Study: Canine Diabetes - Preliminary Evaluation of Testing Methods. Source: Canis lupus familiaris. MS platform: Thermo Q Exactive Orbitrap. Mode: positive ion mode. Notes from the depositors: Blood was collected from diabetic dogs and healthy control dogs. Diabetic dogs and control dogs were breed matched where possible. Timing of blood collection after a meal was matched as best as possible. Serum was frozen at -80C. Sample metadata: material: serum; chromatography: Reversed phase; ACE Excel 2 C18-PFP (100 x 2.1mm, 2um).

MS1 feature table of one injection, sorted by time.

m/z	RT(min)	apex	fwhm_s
166.122	6.59	1.1e5	15
159.112	6.59	9.4e4	4
287.073	6.62	8.8e5	3
282.118	6.62	4.2e5	3
310.149	6.62	1.8e5	3
189.039	6.62	1.4e5	3
172.536	6.62	1.4e5	3
193.049	6.62	1.1e5	3
171.112	6.63	3.8e5	4
119.049	6.63	3.0e5	3
150.049	6.63	2.4e5	3
180.063	6.63	2.0e5	10
99.080	6.63	2.0e5	4
144.102	6.63	1.9e5	5
128.054	6.63	1.8e5	3
242.099	6.63	1.6e5	3
139.544	6.63	1.4e5	9
159.054	6.63	1.4e5	3
112.075	6.63	1.2e5	10
116.546	6.63	7.6e4	3
203.139	6.63	7.4e4	4
107.541	6.63	7.3e4	3
212.149	6.64	4.2e5	2
240.180	6.66	8.2e5	2
221.092	6.66	3.5e5	3
134.045	6.66	1.8e5	4
438.416	6.66	9.8e4	9
262.164	6.67	2.0e5	2
211.107	6.67	1.5e5	3
231.170	6.67	8.7e4	3
146.060	6.68	3.3e5	3
137.046	6.68	1.6e5	2
90.507	6.68	1.1e5	9
240.120	6.70	1.8e5	3
94.521	6.70	7.4e4	82
190.143	6.71	3.0e5	3
234.123	6.71	1.2e5	7
216.123	6.73	9.0e5	3
305.085	6.73	5.8e5	3
227.102	6.73	3.7e5	4
82.022	6.73	3.1e5	34
283.103	6.73	2.6e5	3
298.114	6.73	1.6e5	4
100.112	6.73	1.4e5	3
174.055	6.73	9.0e4	3
367.149	6.74	1.3e5	3
206.206	6.74	8.8e4	15
146.081	6.75	2.9e5	3
100.076	6.75	1.7e5	7
133.544	6.75	1.7e5	3
170.081	6.77	2.6e5	3
247.166	6.77	1.6e5	9
231.083	6.77	9.5e4	2
92.522	6.78	5.4e5	72
99.014	6.78	2.8e5	121
164.047	6.78	1.4e5	3
237.086	6.81	9.0e5	3
189.123	6.81	3.1e5	3
144.081	6.81	1.9e5	6
152.128	6.82	2.2e5	4
77.999	6.82	1.7e5	40
117.091	6.82	1.1e5	4
233.149	6.82	1.1e5	2
138.091	6.83	7.4e5	3
231.170	6.83	5.2e5	3
180.159	6.83	2.3e5	4
116.546	6.83	7.4e4	3
165.113	6.84	1.6e5	6
187.094	6.84	1.0e5	5
193.097	6.86	1.6e5	3
221.092	6.87	6.4e5	4
382.170	6.88	4.1e5	3
210.562	6.88	3.7e5	3
220.117	6.88	3.5e5	3
122.096	6.88	2.4e5	7
210.112	6.88	2.4e5	11
137.046	6.88	2.0e5	3
175.034	6.88	9.1e4	6
267.042	6.88	8.6e4	6
186.112	6.90	8.3e4	5
111.044	6.91	3.5e5	3
90.503	6.91	1.2e5	56
125.031	6.91	7.3e4	2
129.055	6.93	3.1e5	4
137.096	6.93	9.6e4	7
230.138	6.93	7.9e4	3
229.069	6.94	3.6e5	3
207.087	6.94	2.9e5	5
83.517	6.94	1.5e5	13
218.984	6.94	1.1e5	79
183.099	6.95	3.3e5	3
143.106	6.95	2.4e5	4
247.128	6.95	1.9e5	3
176.070	6.95	9.4e4	4
231.133	6.96	4.0e5	3
97.514	6.96	3.3e5	82
141.807	6.96	1.7e5	12
152.947	6.96	1.2e5	70
88.509	6.96	7.3e4	56
212.206	6.97	3.0e5	14
311.123	6.97	2.2e5	3
244.154	6.97	1.5e5	4
255.943	6.97	9.1e4	79
173.128	6.97	9.0e4	3
224.127	6.97	8.3e4	3
100.029	6.99	3.5e5	82
160.097	7.00	3.0e5	3
178.573	7.00	2.2e5	3
231.170	7.00	2.1e5	2
167.065	7.00	8.8e4	3
92.522	7.01	5.6e5	41
82.022	7.01	4.0e5	14
337.058	7.01	2.7e5	2
143.016	7.01	2.3e5	2
208.519	7.01	2.0e5	2
161.026	7.01	1.6e5	2
77.999	7.01	1.5e5	10
229.032	7.01	8.8e4	6
178.122	7.03	4.9e5	11
171.112	7.03	4.0e5	3
134.044	7.03	2.0e5	3
183.062	7.03	1.8e5	3
134.036	7.04	6.2e5	4
312.129	7.04	3.6e5	5
129.055	7.04	3.0e5	4
122.528	7.04	1.6e5	2
147.065	7.04	1.2e5	4
146.060	7.04	7.6e4	4
208.133	7.05	1.7e5	5
256.175	7.06	8.7e5	3
284.206	7.06	3.1e5	3
156.042	7.06	2.0e5	75
83.517	7.06	1.3e5	10
139.052	7.06	1.0e5	3
210.076	7.08	5.8e5	3
91.024	7.08	2.8e5	223
136.073	7.08	2.2e5	4
223.107	7.08	1.5e5	3
165.541	7.08	1.1e5	3
113.060	7.09	6.1e5	4
126.039	7.09	2.6e5	3
143.016	7.09	2.4e5	3
337.058	7.09	2.3e5	3
83.536	7.09	1.1e5	109
135.044	7.09	9.3e4	3
140.552	7.11	5.8e5	3
142.086	7.11	5.6e5	3
229.118	7.11	1.9e5	3
182.079	7.11	1.7e5	4
72.081	7.11	1.6e5	3
141.054	7.11	8.9e4	3
149.557	7.11	7.2e4	3
172.096	7.12	6.9e5	3
194.078	7.12	6.4e5	3
244.154	7.12	3.8e5	5
217.154	7.12	1.7e5	2
161.063	7.13	4.5e5	3
178.089	7.13	4.2e5	3
230.138	7.13	2.7e5	3
88.023	7.13	2.4e5	40
158.096	7.15	5.8e5	5
90.550	7.15	1.1e5	15
261.144	7.16	5.6e5	3
255.133	7.17	2.7e5	2
184.096	7.17	1.3e5	3
158.027	7.17	1.1e5	3
270.154	7.17	8.4e4	4
227.138	7.19	2.3e5	3
102.006	7.19	1.8e5	4
249.120	7.19	1.7e5	3
236.094	7.19	1.6e5	3
275.109	7.19	1.3e5	4
231.170	7.20	6.7e5	3
138.091	7.20	1.1e5	4
281.116	7.20	9.6e4	3
247.128	7.21	7.2e5	3
133.089	7.21	1.4e5	3
90.507	7.21	1.2e5	6
106.065	7.21	1.2e5	3
203.091	7.22	1.9e5	2
215.138	7.22	1.3e5	3
150.541	7.22	1.0e5	3
181.083	7.24	3.4e5	3
141.091	7.24	2.8e5	4
91.524	7.24	1.7e5	75
143.070	7.24	1.4e5	5
256.117	7.25	2.8e5	3
192.068	7.26	8.2e5	3
196.096	7.26	5.2e5	3
83.517	7.26	1.7e5	10
144.081	7.26	9.9e4	3
177.113	7.26	7.4e4	6
144.065	7.28	2.0e5	4
159.065	7.28	8.4e4	3
244.154	7.31	5.2e5	3
144.982	7.31	5.2e5	23
250.107	7.31	1.8e5	3
95.044	7.31	1.6e5	41
77.999	7.31	1.5e5	12
90.507	7.31	1.5e5	5
